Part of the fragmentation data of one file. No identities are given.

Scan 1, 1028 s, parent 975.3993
#m/z,Abundance
795.3333,1
796.3358,1
813.3426,6
814.3486,3
815.3481,1
835.3263,1
975.3984,100
